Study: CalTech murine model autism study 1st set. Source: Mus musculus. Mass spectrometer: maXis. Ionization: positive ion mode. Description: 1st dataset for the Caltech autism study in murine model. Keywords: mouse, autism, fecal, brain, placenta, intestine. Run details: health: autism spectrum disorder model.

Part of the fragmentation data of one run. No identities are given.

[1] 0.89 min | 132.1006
86.0957:100.0
103.0537:14.3
121.9639:7.2
132.0991:54.1

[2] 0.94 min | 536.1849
136.0620:47.3
137.0453:80.5
163.0654:4.7
228.9257:5.0
247.1295:4.5
263.0223:4.2
268.1042:100.0
269.0840:30.2
269.1081:12.7
270.0901:5.5
271.0956:4.8
291.0575:6.7
303.3391:4.5
333.0858:8.2
369.1103:10.8
382.9325:6.0
406.8613:5.5
409.0279:5.2
493.9219:4.0
494.0876:4.0
497.8750:5.0
529.9846:6.7

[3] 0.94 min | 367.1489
137.0439:24.1
143.0686:8.5
144.0797:18.6
156.0812:14.3
170.0602:13.5
172.0787:8.8
184.0727:19.9
185.0793:13.0
188.0694:10.9
194.0141:8.2
212.0701:19.9
213.1061:12.7
228.0658:13.0
230.0776:15.4
231.0804:10.9
236.9682:9.6
240.0582:10.1
242.0837:8.8
247.1056:20.4
265.9641:9.6
271.1077:26.8
301.0940:10.1
325.0865:11.7
337.0483:9.0
340.0838:13.0
350.1263:9.6
365.1080:9.8
367.1488:100.0

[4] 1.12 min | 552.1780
137.0436:4.3
152.0557:100.0
153.0570:10.1
268.1020:6.6
284.0981:46.1

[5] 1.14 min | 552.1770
137.0441:5.1
152.0554:100.0
153.0578:10.0
268.0988:6.5
284.0981:59.8
285.1005:5.7

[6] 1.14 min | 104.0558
77.0372:19.8
104.0582:100.0

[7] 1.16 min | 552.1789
136.0606:7.1
137.0438:4.4
152.0559:100.0
153.0575:6.4
268.1036:10.6
284.0983:68.1
285.1055:5.3

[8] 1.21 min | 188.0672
98.9736:18.9
98.9953:2.2
99.9783:8.8
100.9884:3.8
116.9882:7.9
118.9914:4.1
123.0780:2.6
128.9309:3.1
129.0527:4.4
129.1026:5.0
132.0984:11.1
134.9933:2.3
136.0508:3.2
141.9525:3.5
142.9969:5.4
143.1105:4.4
144.0315:4.4
145.0028:4.7
160.9668:2.2
161.0066:3.2
163.0177:3.5
164.0240:5.4
165.0062:5.7
165.0276:5.4
170.9522:4.1
188.0665:100.0

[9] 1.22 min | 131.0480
86.0944:12.6
98.9749:6.5
100.9393:6.5
103.0284:5.1
103.0525:100.0
104.0561:4.3
110.0142:8.9
114.0575:5.1
131.0486:87.1

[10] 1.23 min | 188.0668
98.9741:21.7
100.9692:2.6
100.9870:4.0
116.9843:4.0
128.9857:3.7
132.0967:2.5
132.9979:4.2
142.0829:4.6
142.9643:2.6
145.9512:4.2
145.9725:3.7
152.9689:4.0
156.0670:3.0
161.0126:3.3
173.9835:2.5
188.0669:100.0

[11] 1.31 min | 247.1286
86.0975:15.4
98.9738:46.5
109.9590:17.6
113.9683:9.4
114.9450:14.1
116.9840:15.7
118.0887:21.4
130.0470:13.5
140.0014:22.0
156.0954:14.5
158.0076:9.7
158.9730:43.7
176.9829:19.5
184.0965:37.1
186.9677:10.1
188.0349:9.1
188.0511:9.7
189.0074:20.1
202.9807:10.1
204.0227:8.5
204.9728:13.8
205.0006:10.1
207.0142:48.7
221.0287:8.5
222.9866:12.9
229.1204:11.6
230.1074:8.5
247.1299:100.0

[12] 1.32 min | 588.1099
136.0609:100.0
137.0621:12.8
232.0807:5.8
348.0670:14.8
428.0363:25.0
524.0557:15.5
542.0675:9.1
588.1105:69.4

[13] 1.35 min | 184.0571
86.0884:17.2
98.9734:22.1
102.9972:5.4
115.9817:15.7
118.9836:11.3
131.9748:11.8
140.0026:10.8
141.9579:54.9
158.0092:20.6
158.9767:11.3
159.9678:63.7
161.9702:11.3
164.9668:15.7
167.1023:10.8
176.0220:18.1
180.0031:16.2
180.0377:9.3
181.0355:21.6
184.0569:100.0

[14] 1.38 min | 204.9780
84.9592:9.2
98.9739:55.0
109.0627:8.4
114.9813:10.9
130.0515:9.7
131.9613:8.0
132.0070:6.3
132.9595:22.3
133.0052:7.6
133.0246:11.8
135.0177:5.9
142.9515:24.0
144.9895:9.2
157.9766:16.0
158.0083:22.3
158.1324:10.1
158.9734:100.0
158.9971:50.4
159.9813:13.9
159.9989:7.6
162.9859:5.5
163.0120:8.8
168.0646:14.7
170.1286:16.0
176.9855:63.0
181.0255:7.1
195.0153:53.8
204.9776:38.6

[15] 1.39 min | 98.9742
79.3790:5.5
98.9740:100.0

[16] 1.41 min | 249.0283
98.9730:8.4
104.0531:6.8
130.0801:9.1
134.9972:6.8
142.9946:9.4
143.1166:8.4
145.0040:10.1
150.0604:9.7
150.1232:7.1
161.0128:15.9
162.0160:9.1
175.0426:9.4
178.0486:8.8
189.0053:64.6
191.0094:7.8
195.0268:9.7
197.9532:10.4
202.1329:8.4
202.9988:8.1
204.0882:14.3
206.9749:13.0
207.0150:100.0
207.0557:19.8
210.0738:7.1
221.0313:7.1
221.1452:7.8
222.0715:7.8
247.1199:9.4

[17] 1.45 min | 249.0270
98.9715:19.2
120.9792:10.2
128.9906:9.9
136.0618:7.8
137.0029:7.3
140.0162:10.5
142.9897:10.2
143.0153:7.6
146.9971:8.7
151.0543:9.6
156.0688:7.6
159.0253:7.0
162.9918:7.0
171.0596:8.7
178.9998:10.8
186.0772:6.1
189.0035:60.4
190.0130:9.3
191.0052:7.8
204.9791:10.2
207.0178:100.0
208.9781:7.6
213.0931:12.2
214.0192:7.6
223.0473:7.3
224.9915:12.2
231.2139:5.8
232.9728:8.4

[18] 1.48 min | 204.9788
85.0231:9.0
98.9743:46.3
102.0353:8.7
114.9855:9.3
116.9847:13.4
125.9836:9.3
132.9559:26.4
137.9845:9.0
139.9992:14.9
142.9505:13.7
144.9771:9.0
145.0151:14.0
146.0370:13.7
150.9665:12.4
158.9711:65.5
158.9951:26.4
159.9841:9.6
161.0017:9.0
163.0141:40.1
163.9842:8.4
174.9935:8.1
176.9820:100.0
177.0054:50.3
181.0302:13.4
187.0032:11.2
195.0127:16.8
200.9222:12.4
204.9758:35.4

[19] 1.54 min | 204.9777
84.9573:7.7
96.0905:8.8
98.9729:31.3
114.9428:5.8
132.0114:8.2
132.9583:19.0
142.0325:6.6
144.9890:7.7
145.9700:6.0
146.9816:7.1
150.9660:8.2
151.9684:6.3
158.9473:7.7
158.9729:100.0
158.9948:37.9
162.9967:8.2
176.9836:81.9
178.0105:12.6
183.0196:12.6
183.9184:6.0
186.1022:8.5
187.9819:6.9
189.0058:6.6
194.9927:6.3
195.0177:30.2
196.0534:5.8
198.9971:6.6
204.9798:31.1

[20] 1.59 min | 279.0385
98.9752:63.9
116.0680:10.0
116.9831:15.2
120.0730:10.9
128.9875:17.0
132.0666:10.0
143.9991:16.1
150.9693:10.0
158.9928:45.2
159.9901:12.6
177.0051:100.0
178.0705:10.0
189.0127:27.0
195.0105:12.2
196.0300:13.9
207.0215:23.5
219.0244:10.0
225.0423:15.2
227.0190:13.9
234.0183:10.0
234.9843:12.2
235.0175:10.4
237.0226:17.4
238.0291:17.0
251.0211:11.3
260.0468:12.2
262.9896:13.0
277.1410:11.3

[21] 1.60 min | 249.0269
79.0514:8.2
98.9756:26.6
124.0814:4.9
126.0549:9.4
136.0607:21.3
138.0891:9.0
142.9521:7.4
143.0057:9.8
144.0010:8.6
146.9894:8.6
155.0620:6.1
157.0002:9.4
163.9965:7.0
176.9725:7.0
186.0158:9.8
189.0050:84.8
190.0077:5.7
191.0186:8.2
206.9769:13.9
207.0183:100.0
207.9535:11.5
208.0361:19.7
208.9399:12.3
213.1111:7.0
221.0246:13.1
230.1116:9.4
245.0523:11.9

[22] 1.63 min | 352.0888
97.0277:44.4
112.0485:100.0
113.0503:6.1
134.9795:6.9
136.0589:6.4
162.9699:5.6
191.0351:7.5
205.9756:6.1
207.1017:6.1
208.8611:5.8
218.9062:6.4
224.0646:6.7
233.7301:6.4
238.9290:6.4
241.0402:23.3
242.0352:6.1
263.2425:6.1
264.1244:6.1
264.9966:8.3
269.0651:6.7
275.0445:7.2
281.0542:18.1
285.8918:10.3
304.9896:5.6
305.0907:7.2
305.9235:5.8
314.9164:10.3
350.1895:5.6

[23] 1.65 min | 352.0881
83.0209:5.3
97.0266:18.9
112.0499:100.0
113.0495:17.3
142.9985:4.8
143.9869:5.1
146.0058:4.0
173.0557:5.7
200.9633:4.0
222.0393:5.9
229.0096:4.4
229.0373:4.6
230.1132:6.5
247.0019:4.0
258.0654:4.4
263.0191:5.5
278.0833:5.3
281.0320:4.0
289.1174:5.5
292.0883:6.9
295.1903:6.1
305.9916:4.2
309.1011:6.7
336.8660:4.6
350.1089:5.7

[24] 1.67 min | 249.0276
86.0947:5.8
88.0375:6.3
98.9774:9.0
119.0317:6.6
131.0786:7.4
136.0592:12.1
137.0655:8.8
137.0945:7.1
138.0555:7.1
142.9993:7.1
148.9898:6.6
150.9638:9.6
159.0064:5.8
163.0164:6.0
165.0084:8.2
170.9801:8.8
178.9971:13.4
181.0038:6.0
189.0063:100.0
191.0152:11.0
204.0869:7.9
207.0139:88.2
215.0883:7.1
223.0073:6.8
230.0001:6.3
230.1087:11.8
239.0648:6.6
247.1214:7.7

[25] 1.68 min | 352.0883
84.0457:12.4
96.9408:10.7
97.0281:66.1
112.0487:100.0
122.0060:9.7
127.0151:9.4
129.9750:6.7
134.9985:8.4
136.0383:8.4
136.0599:28.2
139.9771:6.4
181.0566:10.1
187.9430:8.4
200.0575:14.1
209.0080:7.0
217.0384:11.1
242.0594:9.1
260.9461:20.8
290.9955:10.7
302.9943:10.1
303.9627:9.7
308.9701:9.4
315.6688:7.0
316.1282:7.7
324.8435:7.4
350.0579:7.0
350.1311:10.4
352.0870:7.0

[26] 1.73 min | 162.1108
76.9512:12.3
85.9777:13.0
98.9731:21.7
101.0011:16.6
102.9691:11.5
116.9561:5.9
116.9860:26.9
144.9779:13.4
145.0096:22.9
146.0213:9.9
152.9588:9.9
162.1118:100.0

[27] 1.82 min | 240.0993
89.0569:8.6
98.9729:5.3
116.9823:7.9
123.0829:6.9
127.0504:4.6
132.9584:7.9
137.9599:9.2
140.0017:19.1
145.9831:6.9
146.9475:4.9
157.0964:7.2
162.9893:7.2
168.0051:5.9
168.9962:5.6
177.0026:9.9
182.9682:18.1
186.0064:6.9
196.9358:4.3
198.9822:4.6
216.0518:4.3
240.1020:100.0

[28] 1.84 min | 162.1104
78.9865:10.1
84.9610:33.1
90.9473:17.3
98.9737:56.1
101.9665:8.3
103.0398:6.8
114.0928:6.5
116.9647:16.9
116.9838:26.3
118.9417:7.2
120.9642:8.3
124.9429:6.5
127.0295:13.3
134.0237:11.9
144.9781:19.8
145.0128:10.8
162.1108:100.0

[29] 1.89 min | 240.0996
86.0945:3.6
98.9731:13.9
113.0597:8.9
116.9834:6.0
124.0543:5.5
126.0223:8.9
136.0724:6.2
140.0024:6.9
142.9630:7.2
144.0612:5.7
152.9423:5.0
158.0086:8.6
158.9737:6.2
163.0559:6.7
167.0704:4.3
177.0025:12.2
193.0875:7.4
195.0170:23.9
196.9974:4.5
197.1167:6.2
200.0248:5.3
203.0011:8.6
214.9820:4.3
214.9981:5.0
216.9934:4.8
220.0449:5.7
220.9949:4.5
240.1022:100.0

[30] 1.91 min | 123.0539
80.0479:10.1
123.0545:100.0

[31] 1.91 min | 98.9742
98.9742:100.0

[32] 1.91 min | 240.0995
98.9732:5.8
102.9685:7.1
140.0029:4.5
142.9536:5.4
153.9788:4.7
158.0104:8.4
158.9715:4.5
159.0031:9.9
168.0728:5.6
176.9946:3.9
178.0140:4.3
179.0084:3.4
196.1119:5.1
197.0206:6.6
198.9920:11.6
200.0250:6.7
200.9715:4.9
221.1189:3.9
222.9564:5.2
232.9733:3.9
240.0995:100.0

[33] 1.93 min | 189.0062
86.0949:10.3
98.9734:100.0
99.9719:12.1
100.9896:12.6
111.0058:12.1
116.9835:41.4
127.0367:12.6
130.1046:17.8
143.0007:36.2
146.9987:9.2
148.0265:15.5
149.0057:31.0
161.0122:58.1
161.9998:13.2
162.9658:10.9
163.0199:10.9
165.0082:13.8
166.9953:11.5
171.0344:13.2
172.1127:12.6
179.0191:27.0
180.9234:13.2
181.0029:17.2
183.0175:19.5

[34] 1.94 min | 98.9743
98.9745:100.0

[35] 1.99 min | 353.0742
97.0275:100.0
98.9765:12.7
112.0488:18.4
130.0508:9.0
175.0029:11.3
177.0270:9.9
216.9067:9.0
220.0789:11.8
224.0088:9.0
225.0351:12.7
227.0642:28.3
230.9123:8.5
232.0399:16.0
236.9370:9.9
238.8784:12.3
244.0016:16.0
247.0128:9.9
255.0278:10.9
265.0577:11.3
270.0439:8.0
270.9359:8.5
273.0372:13.7
283.3066:9.9
293.0614:9.4
313.6581:9.9
329.1613:15.6
331.2318:16.5
353.0774:34.4

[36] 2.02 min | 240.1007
95.0816:4.3
98.9741:10.2
109.0991:2.4
116.9865:2.4
127.0505:2.8
138.9486:2.5
139.9987:2.6
140.9661:3.5
144.0059:4.6
154.9767:4.9
157.0831:2.5
158.9902:3.8
169.1561:4.5
177.0079:3.9
177.0875:3.0
181.0633:2.1
194.0934:3.2
196.1134:3.5
196.1822:2.6
196.9936:5.7
208.8542:3.3
212.0732:3.4
219.0770:3.9
220.0569:2.6
225.7679:3.7
231.9561:3.3
234.9309:4.3
240.1010:100.0

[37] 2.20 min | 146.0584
84.9578:27.3
98.9746:99.0
116.9866:19.0
118.0622:37.0
123.0021:18.0
125.0264:15.6
130.0474:15.6
134.9943:12.5
144.0705:6.6
146.0580:100.0

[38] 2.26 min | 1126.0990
188.0715:66.8
189.0712:10.5
205.0953:100.0
206.1004:11.3
596.0609:4.1
922.0087:51.7
923.0464:4.9

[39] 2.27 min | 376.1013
96.0762:12.6
97.0257:11.6
120.9653:11.2
124.9899:9.8
133.9917:7.9
136.0593:100.0
138.0726:9.3
144.0259:14.9
153.0918:14.9
155.9973:10.2
157.1313:9.8
167.9932:8.8
169.9861:8.8
188.0686:15.3
221.0108:13.0
227.9479:8.8
235.0495:7.9
243.0673:10.7
274.9788:8.8
276.0689:12.1
295.0870:10.2
301.8663:8.8
319.2005:16.3
331.9731:14.0
335.1705:10.2
347.8782:13.5
360.1436:11.6
376.1067:84.2

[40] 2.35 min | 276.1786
85.0283:8.7
98.9737:14.0
104.0715:13.6
116.9605:9.4
116.9807:7.7
137.0217:10.1
146.9681:8.4
147.0000:11.2
155.9771:8.4
156.9808:8.0
158.9974:24.8
174.9706:12.6
177.0023:27.3
179.0596:9.4
191.0205:11.9
192.9814:9.4
193.0024:8.4
202.9669:8.4
207.0240:13.6
214.9594:8.4
215.9900:12.9
218.7872:8.7
225.0231:10.5
234.0036:11.2
234.9804:9.8
237.0235:9.1
256.0010:8.0
276.1778:100.0

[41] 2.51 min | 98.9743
98.9501:2.5
98.9746:100.0

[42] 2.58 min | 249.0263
82.0573:9.7
98.9686:26.6
142.9992:5.9
157.9875:13.9
159.0051:7.6
160.9781:11.8
176.0869:13.5
177.0023:8.4
185.0163:7.6
187.0421:9.7
188.9716:8.9
189.0078:57.0
190.0208:9.3
194.9692:7.2
204.0830:15.2
207.0157:100.0
208.0218:11.0
221.0039:6.8
225.0257:28.3
238.1077:8.4
244.9605:10.5

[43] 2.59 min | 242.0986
98.9737:8.3
109.0636:8.3
116.9844:4.3
139.9818:5.6
140.0016:8.6
140.9243:9.4
152.9657:4.8
158.9969:16.1
168.9475:4.8
173.9828:12.1
176.9827:7.0
177.0071:8.0
181.8992:3.5
182.9252:7.0
182.9689:7.2
193.0025:6.2
195.9626:5.6
199.0376:5.9
218.0374:5.4
242.1017:100.0

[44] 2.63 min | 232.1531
85.0275:27.3
86.0938:2.2
88.9710:2.8
98.9747:7.9
114.0383:2.3
127.9856:3.1
129.0470:3.3
140.0007:4.5
144.0053:2.1
144.1032:4.1
144.9597:2.9
146.9993:2.3
149.0143:5.2
157.9877:5.0
160.0347:2.0
162.9898:2.3
173.0763:12.4
173.9595:2.0
174.0901:2.0
174.9679:4.2
187.0191:3.2
189.0055:2.9
190.9583:2.8
192.9837:4.4
211.1062:3.5
215.0165:2.1
226.9774:3.8
232.1542:100.0

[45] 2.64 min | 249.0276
98.9738:26.5
106.0684:8.0
128.9813:8.0
133.9553:10.2
134.0561:13.3
134.9941:15.0
160.0224:11.9
161.0089:15.5
189.0065:54.9
191.0183:21.2
193.9837:7.1
197.8870:14.6
201.0944:7.1
203.9624:14.6
205.0920:9.7
206.9815:8.0
207.0179:100.0
208.0308:14.6
232.0322:9.3

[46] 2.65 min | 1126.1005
188.0686:53.5
189.0718:9.3
205.0958:100.0
206.1009:12.6
922.0049:28.0
923.0057:10.7

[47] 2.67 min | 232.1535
81.0544:5.6
85.0264:18.1
98.9729:5.9
101.0066:7.8
129.0656:8.4
132.9556:13.7
140.0034:7.5
143.0155:8.1
144.0041:5.6
144.9531:7.2
164.9655:5.6
168.9148:7.8
171.0353:7.2
173.0780:47.5
173.9616:25.0
174.9702:11.9
174.9967:6.6
177.0216:4.4
186.9958:7.8
190.9587:17.5
192.9724:5.9
215.8841:8.8
230.1332:10.3
232.1552:100.0

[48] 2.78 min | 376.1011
97.0266:13.9
132.0785:6.3
136.0590:100.0
145.0806:9.4
146.0625:6.0
161.0892:6.9
171.0987:8.5
173.0480:6.0
177.0730:7.3
178.0755:8.5
193.0288:7.3
216.0434:5.7
218.0658:6.9
219.1282:5.7
221.0147:7.3
245.9815:8.5
258.0580:10.9
260.9103:7.9
276.0850:8.5
277.7148:7.6
293.9498:5.4
295.0764:9.7
309.2117:5.7
316.9678:6.6
317.0527:7.6
335.8504:6.3
364.9131:7.6
376.1020:60.7

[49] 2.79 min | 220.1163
83.0850:1.4
90.0532:24.9
98.9733:20.8
103.0712:1.6
116.0378:1.6
116.9847:5.9
121.0040:1.3
124.0772:1.5
134.9933:2.9
149.0160:1.2
156.8095:1.6
158.9960:18.3
167.0103:1.4
174.0707:2.0
175.0532:1.6
177.0064:18.8
178.0076:1.2
184.0966:4.1
192.9779:1.8
193.0057:1.3
195.0167:12.8
196.0189:1.3
196.9924:1.6
202.0708:2.8
202.1071:13.7
203.1090:1.8
209.0888:1.3
220.1167:100.0

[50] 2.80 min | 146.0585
84.9578:19.7
98.9741:82.7
99.9740:10.1
100.9887:4.8
101.0598:4.8
116.9822:9.6
117.0551:15.4
118.0627:100.0
119.0647:9.0
121.9830:8.8
130.0890:10.9
132.9978:5.6
134.9960:8.5
139.0169:8.0
146.0576:94.1

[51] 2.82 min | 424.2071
124.0729:12.7
138.0562:8.8
152.9781:8.4
170.0534:8.0
174.8971:10.0
188.0705:96.8
205.0953:48.6
206.9650:8.4
214.0816:9.2
220.1151:100.0
221.1276:14.3
232.8878:14.3
242.1110:9.2
246.9147:10.4
248.1366:9.6
250.0966:12.0
258.9556:9.2
277.8872:9.6
297.6984:13.5
301.9664:8.4
314.8040:7.2
316.9883:9.2
319.2001:9.6
339.2208:14.7
340.8151:7.6
367.0657:10.8
382.9802:7.6
383.2474:7.6
